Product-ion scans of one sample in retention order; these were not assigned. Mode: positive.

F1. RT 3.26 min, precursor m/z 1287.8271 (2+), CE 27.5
"Product m/z","abundance"
"194.3476","3"
"231.6125","3"
"301.0978","3"
"342.8090","4"
"459.2494","76"
"460.2542","13"
"483.0417","5"
"485.2648","48"
"486.2692","9"
"488.1302","5"
"518.3242","100"
"519.3295","15"
"544.3388","64"
"545.3453","6"
"618.2342","5"
"1039.6776","7"

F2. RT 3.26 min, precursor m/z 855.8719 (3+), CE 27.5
"Product m/z","abundance"
"177.1127","17"
"195.1235","4"
"199.0962","3"
"221.1394","3"
"239.1500","5"
"243.1235","3"
"283.1767","6"
"287.1492","3"
"309.2795","100"
"310.2823","22"
"327.2031","3"
"331.1759","4"
"371.2286","3"
"375.2029","3"
"415.2570","3"
"503.3037","3"
"2185.1306","2"

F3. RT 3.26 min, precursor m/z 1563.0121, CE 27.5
"Product m/z","abundance"
"134.5611","4"
"139.4682","4"
"146.9817","8"
"175.9770","4"
"184.0741","8"
"459.2494","55"
"460.2544","26"
"485.0295","8"
"485.2652","100"
"485.3292","8"
"486.2685","57"
"487.2694","9"
"514.8297","6"
"518.3238","40"
"519.3288","15"
"522.3527","7"
"544.3394","69"
"545.3425","44"

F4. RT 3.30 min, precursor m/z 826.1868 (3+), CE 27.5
"Product m/z","abundance"
"175.0972","4"
"177.1128","17"
"195.1227","3"
"199.0974","2"
"239.1497","6"
"243.1236","3"
"265.2513","2"
"283.1759","5"
"287.1499","3"
"307.2637","7"
"309.2796","100"
"310.2833","13"
"327.2043","5"
"331.1767","3"
"350.0864","2"
"353.2144","2"
"371.2292","2"
"375.2022","4"
"415.2555","2"
"419.2268","4"
"487.9225","2"
"897.4944","3"
"964.1819","2"

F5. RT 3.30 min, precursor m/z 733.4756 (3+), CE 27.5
"Product m/z","abundance"
"155.0705","2"
"157.0858","2"
"175.0970","3"
"177.1124","14"
"178.1152","2"
"221.1388","4"
"239.1487","3"
"283.1758","5"
"283.2645","2"
"309.2795","100"
"310.2827","18"
"327.2005","2"
"371.2290","4"
"419.2287","3"

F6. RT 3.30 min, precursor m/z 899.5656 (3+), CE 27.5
"Product m/z","abundance"
"194.3044","4"
"195.1229","5"
"283.1759","10"
"287.1506","4"
"309.2794","100"
"310.2828","16"
"327.2047","6"
"375.2029","5"
"479.2761","6"
"767.3409","6"
"1002.6399","7"

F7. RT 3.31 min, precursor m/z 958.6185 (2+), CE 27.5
"Product m/z","abundance"
"133.0863","38"
"137.0598","2"
"155.0707","3"
"175.0961","3"
"177.1126","14"
"205.1605","2"
"237.0249","2"
"239.8321","2"
"283.1778","3"
"309.2796","100"
"310.2838","6"
"327.2916","2"
"371.2329","3"
"472.5171","3"
"652.4477","3"
"1041.7002","3"
"1119.9678","3"

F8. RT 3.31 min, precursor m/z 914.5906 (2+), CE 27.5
"Product m/z","abundance"
"131.0701","6"
"133.0864","58"
"137.0596","3"
"155.0703","4"
"175.0968","3"
"177.1127","20"
"221.1376","3"
"239.1501","3"
"283.1760","3"
"287.1511","2"
"309.2794","100"
"310.2827","8"
"327.2043","5"
"371.2288","3"
"415.2559","3"
"419.2305","3"
"463.2556","2"
"507.2824","3"
"547.3408","2"
"551.3099","2"
"665.9476","2"
"1643.7654","2"

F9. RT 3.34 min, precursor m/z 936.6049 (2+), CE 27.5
"Product m/z","abundance"
"131.0700","3"
"133.0863","44"
"137.0598","4"
"155.0703","2"
"177.1127","15"
"221.1394","2"
"283.1755","3"
"287.1495","3"
"309.2794","100"
"310.2840","2"
"327.2020","2"
"335.2945","2"
"371.2293","2"
"419.2257","3"
"447.6288","2"
"1406.7163","2"

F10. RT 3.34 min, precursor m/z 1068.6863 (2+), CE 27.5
"Product m/z","abundance"
"177.1131","9"
"184.0743","28"
"287.1509","6"
"287.4310","7"
"309.2791","100"
"360.1342","8"
"485.2646","72"
"486.2694","98"
"487.2701","82"
"488.2776","24"
"529.4006","13"
"540.3749","10"
"544.3416","59"
"545.3438","72"
"545.4128","9"
"546.3449","66"
"547.3478","35"
"595.1359","8"
"595.4722","10"
"964.2128","9"
"1458.2480","10"
"1473.1499","9"
"1941.0435","12"

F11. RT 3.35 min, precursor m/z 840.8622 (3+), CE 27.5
"Product m/z","abundance"
"175.0964","4"
"177.1129","19"
"183.6469","2"
"195.1229","2"
"221.1383","2"
"239.1494","7"
"243.1228","3"
"265.2546","2"
"265.6183","2"
"283.1763","4"
"287.1521","3"
"309.2796","100"
"310.2832","19"
"313.1637","3"
"322.4016","2"
"327.2023","8"
"375.2026","4"
"415.2594","3"
"419.2293","3"
"557.5079","3"
"623.5010","3"
"1156.0554","3"

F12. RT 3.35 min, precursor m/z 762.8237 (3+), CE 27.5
"Product m/z","abundance"
"175.0968","4"
"177.1124","15"
"195.1235","2"
"283.1761","3"
"309.2794","100"
"310.2831","18"
"327.2007","2"
"503.3043","2"
"1584.5342","2"

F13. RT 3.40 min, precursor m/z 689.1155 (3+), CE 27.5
"Product m/z","abundance"
"155.0700","2"
"175.0966","2"
"177.1126","15"
"221.1388","3"
"239.1497","4"
"243.1235","2"
"265.2545","2"
"283.1773","5"
"283.2647","4"
"287.1494","2"
"309.2796","100"
"310.2829","17"
"327.2023","4"
"371.2285","2"
"459.2828","3"

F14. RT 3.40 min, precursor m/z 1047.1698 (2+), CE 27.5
"Product m/z","abundance"
"149.7831","3"
"150.3647","3"
"177.1123","13"
"182.8121","3"
"184.0599","3"
"184.0736","22"
"185.0771","5"
"309.2799","100"
"310.2833","13"
"459.2491","30"
"485.2662","15"
"492.3068","27"
"518.3201","25"
"522.3573","6"
"523.3614","15"
"524.3647","17"
"525.3621","8"
"544.3345","7"
"545.3497","4"
"551.3835","24"
"630.0278","5"
"1310.1873","5"

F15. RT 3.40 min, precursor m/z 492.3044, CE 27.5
"Product m/z","abundance"
"61.9865","14"
"86.0968","64"
"91.9518","100"
"146.9822","32"
"433.2702","36"
"492.3019","46"

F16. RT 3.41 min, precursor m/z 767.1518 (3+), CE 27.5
"Product m/z","abundance"
"160.9537","7"
"177.1128","15"
"224.9906","7"
"258.9848","7"
"309.2792","100"
"372.5387","9"
"435.3666","10"
"764.7416","10"
"1567.7993","12"
"2074.3447","12"

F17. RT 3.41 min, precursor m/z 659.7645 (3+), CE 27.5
"Product m/z","abundance"
"155.0703","3"
"175.0970","3"
"177.1131","15"
"221.1393","3"
"239.1499","4"
"265.2542","4"
"283.1748","5"
"283.2648","4"
"287.1499","3"
"291.2696","2"
"309.2797","100"
"310.2835","14"
"327.2032","3"
"371.2285","4"
"415.2602","3"
"419.2297","3"
"436.7809","2"
"522.7930","2"
"785.9953","3"
"990.3051","3"
"1542.9899","3"

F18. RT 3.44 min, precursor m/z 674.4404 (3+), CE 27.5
"Product m/z","abundance"
"155.0700","4"
"175.0970","2"
"177.1127","15"
"184.0737","5"
"195.1238","2"
"199.0968","3"
"221.1393","3"
"239.1498","3"
"243.1235","2"
"265.2537","3"
"283.1759","5"
"283.2636","3"
"287.1510","2"
"309.2796","100"
"310.2831","21"
"311.2866","2"
"327.2032","3"
"353.3075","2"
"371.2281","4"
"375.2039","3"
"415.2602","2"
"419.2281","2"
"884.2158","2"

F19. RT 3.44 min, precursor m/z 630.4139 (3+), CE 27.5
"Product m/z","abundance"
"133.0861","44"
"144.6719","7"
"145.4300","6"
"147.1575","5"
"155.0703","10"
"175.0969","7"
"177.1126","22"
"234.9950","7"
"269.1379","8"
"283.2637","17"
"284.7070","10"
"309.2794","100"
"310.2786","10"
"562.3430","12"
"729.9692","9"
"1376.8934","12"

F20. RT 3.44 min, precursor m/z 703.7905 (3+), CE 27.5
"Product m/z","abundance"
"155.0703","2"
"177.1129","14"
"221.1393","3"
"239.1494","3"
"283.1760","4"
"309.2797","100"
"310.2826","11"
"327.2024","4"
"371.2299","3"

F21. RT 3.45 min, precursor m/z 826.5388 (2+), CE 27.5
"Product m/z","abundance"
"117.0909","2"
"131.0707","6"
"133.0864","66"
"137.0603","5"
"155.0709","6"
"157.0863","2"
"175.0968","4"
"177.1127","22"
"195.1229","3"
"199.0972","4"
"221.1388","3"
"239.1506","5"
"243.1240","3"
"265.2542","2"
"283.1770","5"
"287.1499","4"
"309.2796","100"
"310.2823","5"
"327.2022","5"
"331.1761","4"
"371.2301","3"
"375.2039","3"
"415.2561","3"
"419.2292","4"
"463.2546","2"

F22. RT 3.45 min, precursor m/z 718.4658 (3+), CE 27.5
"Product m/z","abundance"
"155.0709","2"
"175.0966","3"
"177.1126","14"
"221.1388","3"
"239.1499","2"
"283.1768","3"
"309.2796","100"
"310.2829","10"
"327.2023","4"
"371.2289","4"
"415.2548","2"

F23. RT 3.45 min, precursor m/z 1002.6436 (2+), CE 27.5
"Product m/z","abundance"
"177.1131","7"
"184.0734","4"
"268.2140","2"
"309.2797","100"
"310.2832","3"
"371.2318","4"
"480.3469","3"
"481.3502","3"
"487.7950","2"
"522.3659","3"
"523.3705","3"
"615.3903","3"
"732.7464","3"
"748.0490","3"
"862.4150","3"
"985.8213","3"
"1012.4473","3"
"1599.9789","3"

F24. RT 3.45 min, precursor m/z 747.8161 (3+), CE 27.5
"Product m/z","abundance"
"175.0974","3"
"177.1124","12"
"219.1239","2"
"221.1390","2"
"239.1493","4"
"283.2632","12"
"284.2702","2"
"285.2939","2"
"309.2795","100"
"310.2835","17"
"327.2008","3"
"415.2596","3"
"419.2299","2"
"505.8025","2"
"627.3057","3"
"875.1664","3"
"1351.7291","3"
"1555.8699","4"

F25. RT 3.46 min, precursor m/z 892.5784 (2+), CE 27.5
"Product m/z","abundance"
"131.0709","3"
"133.0864","37"
"137.0601","3"
"155.0707","3"
"175.0976","3"
"177.1127","11"
"199.0970","2"
"239.1501","2"
"283.1757","3"
"309.2797","100"
"310.2829","20"
"327.2024","3"
"375.2011","3"
"419.2296","2"

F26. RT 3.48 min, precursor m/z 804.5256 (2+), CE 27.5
"Product m/z","abundance"
"111.0445","5"
"113.0596","3"
"117.0911","2"
"131.0709","6"
"133.0864","65"
"137.0603","5"
"155.0709","7"
"175.0969","5"
"177.1127","23"
"195.1232","3"
"199.0971","3"
"221.1389","4"
"239.1492","5"
"243.1235","3"
"283.1760","6"
"287.1483","5"
"309.2795","100"
"310.2850","4"
"327.2019","4"
"331.1766","4"
"371.2277","3"
"375.2018","4"
"415.2566","3"
"419.2254","4"
"463.2567","2"

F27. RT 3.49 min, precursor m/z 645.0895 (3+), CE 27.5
"Product m/z","abundance"
"133.0864","42"
"134.0897","2"
"135.1172","3"
"155.0702","4"
"175.0979","2"
"177.1127","13"
"199.0966","2"
"221.1387","3"
"239.1490","3"
"265.2536","3"
"283.1746","3"
"283.2639","5"
"286.9915","3"
"309.1913","2"
"309.2446","5"
"309.2798","100"
"310.2830","21"
"371.2271","4"
"401.4991","4"
"459.2820","3"
"893.0645","3"
"918.6865","4"
"946.8925","3"
"1594.5631","3"

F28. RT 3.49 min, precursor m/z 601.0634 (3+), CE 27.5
"Product m/z","abundance"
"133.0861","74"
"177.1097","21"
"178.7485","22"
"215.3670","25"
"283.2628","77"
"309.2801","100"
"472.0292","43"
"726.1077","39"
"1301.3868","39"
"1462.0225","40"

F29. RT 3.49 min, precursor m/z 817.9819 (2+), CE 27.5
"Product m/z","abundance"
"113.0597","7"
"117.0909","2"
"131.0704","7"
"133.0863","80"
"137.0598","6"
"151.0967","2"
"155.0703","7"
"175.0972","4"
"177.1129","22"
"181.0885","2"
"195.1228","5"
"199.0968","3"
"207.9556","2"
"221.1387","4"
"239.1492","4"
"243.1229","6"
"243.7247","3"
"283.1770","5"
"287.1513","3"
"309.2797","100"
"310.2816","4"
"327.2017","4"
"331.1769","3"
"371.2277","3"
"375.2021","4"
"419.2300","3"
"421.1446","3"
"657.9198","4"
"707.2622","3"

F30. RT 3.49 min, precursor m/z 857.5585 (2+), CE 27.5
"Product m/z","abundance"
"131.0703","2"
"133.0862","29"
"145.3942","2"
"171.9033","2"
"177.1128","9"
"181.8627","3"
"201.5774","2"
"283.2642","100"
"284.2678","5"
"309.2792","4"
"778.8813","5"
"1139.1991","4"
"1399.7943","4"

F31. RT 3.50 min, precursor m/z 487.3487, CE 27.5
"Product m/z","abundance"
"62.0607","17"
"91.9507","31"
"146.1504","6"
"216.0651","6"
"328.8481","7"
"346.3351","100"

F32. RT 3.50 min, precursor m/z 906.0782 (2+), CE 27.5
"Product m/z","abundance"
"131.0702","3"
"133.0864","32"
"137.0598","4"
"155.0704","3"
"162.7888","2"
"175.0968","3"
"175.3015","2"
"177.1125","10"
"215.0703","2"
"295.1664","3"
"309.2794","100"
"310.2846","4"
"352.0671","3"
"419.2307","3"
"452.4809","3"

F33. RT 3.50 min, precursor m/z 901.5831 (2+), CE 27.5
"Product m/z","abundance"
"133.0858","29"
"136.1736","6"
"170.5544","7"
"177.1118","13"
"217.9301","9"
"283.2637","100"
"307.2510","9"
"468.5472","11"
"610.2361","11"
"664.4700","12"
"777.0485","11"
"851.8114","12"
"1114.1439","14"
"1653.8582","12"
"1685.1066","14"

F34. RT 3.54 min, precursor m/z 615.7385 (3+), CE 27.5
"Product m/z","abundance"
"133.0863","42"
"155.4599","6"
"177.1123","13"
"239.1489","10"
"300.6962","8"
"309.2791","100"
"310.2828","9"
"376.9970","9"
"389.7464","8"
"498.1473","9"
"557.1654","95"
"590.8591","9"
"591.5330","8"
"604.8055","11"
"657.2079","22"
"1170.3795","10"

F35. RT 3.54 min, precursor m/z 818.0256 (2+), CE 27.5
"Product m/z","abundance"
"113.0596","4"
"131.0702","4"
"133.0864","59"
"134.0890","5"
"137.0598","4"
"155.0702","4"
"157.0860","2"
"175.0970","3"
"177.1127","16"
"195.1235","3"
"199.0965","4"
"239.1505","3"
"243.1228","4"
"283.1770","4"
"287.1490","3"
"309.2795","100"
"310.2826","20"
"327.2005","2"
"371.2254","2"
"375.2028","2"
"415.2589","2"
"419.2334","3"
"463.2560","2"
"587.7963","2"
"1188.0157","2"

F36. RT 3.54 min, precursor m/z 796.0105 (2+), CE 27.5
"Product m/z","abundance"
"111.0443","8"
"113.0598","6"
"131.0706","7"
"133.0863","90"
"134.0894","6"
"137.0603","8"
"155.0705","8"
"175.0968","5"
"177.1126","25"
"182.9844","2"
"195.1237","7"
"199.0981","2"
"221.1390","5"
"221.9919","2"
"239.1497","6"
"243.1234","5"
"283.1779","6"
"284.5165","2"
"287.1515","4"
"309.2795","100"
"309.3146","5"
"310.2825","25"
"327.2027","4"
"331.1765","3"
"375.2046","4"
"415.2558","3"
"419.2345","4"
"463.2610","4"
"886.9283","3"

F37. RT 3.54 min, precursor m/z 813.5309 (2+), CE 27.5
"Product m/z","abundance"
"133.0863","27"
"159.0615","3"
"169.0037","3"
"177.1124","8"
"283.2641","100"
"283.2938","8"
"309.2790","6"
"627.9296","4"
"921.3911","5"
"1023.7291","4"
"1073.2639","5"
"1284.6930","6"
"1513.7529","5"

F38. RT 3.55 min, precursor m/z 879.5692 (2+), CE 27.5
"Product m/z","abundance"
"133.0861","30"
"173.6996","7"
"177.1124","8"
"188.2938","8"
"215.1216","6"
"280.7444","9"
"283.2634","100"
"283.2881","8"
"284.2672","11"
"288.0377","9"
"344.4539","8"
"465.0647","10"
"523.1139","9"
"854.1429","11"

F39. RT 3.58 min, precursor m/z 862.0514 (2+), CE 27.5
"Product m/z","abundance"
"133.0863","32"
"137.0597","2"
"155.0700","3"
"175.0968","2"
"177.1129","9"
"199.0978","3"
"283.1761","3"
"309.2794","100"
"310.2829","19"
"327.2021","2"
"377.8611","2"
"394.2695","2"
"458.8142","2"
"1690.4707","3"

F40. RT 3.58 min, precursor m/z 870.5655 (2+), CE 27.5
"Product m/z","abundance"
"131.0710","3"
"133.0863","27"
"137.0598","2"
"155.0706","2"
"175.0968","2"
"177.1126","9"
"239.1496","2"
"283.1761","3"
"287.1494","2"
"309.2795","100"
"310.2827","17"
"419.2281","2"

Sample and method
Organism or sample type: Mus musculus
Mass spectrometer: Thermo Q Exactive Orbitrap
Treatment: dimethyl fumarate
Material: blood plasma
Medium: high-fat diet
This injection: sample source: Plasma; chromatography: Reversed phase; Thermo Acclaim C30 (150 x 2.1mm,3um); diet: HFD
Study: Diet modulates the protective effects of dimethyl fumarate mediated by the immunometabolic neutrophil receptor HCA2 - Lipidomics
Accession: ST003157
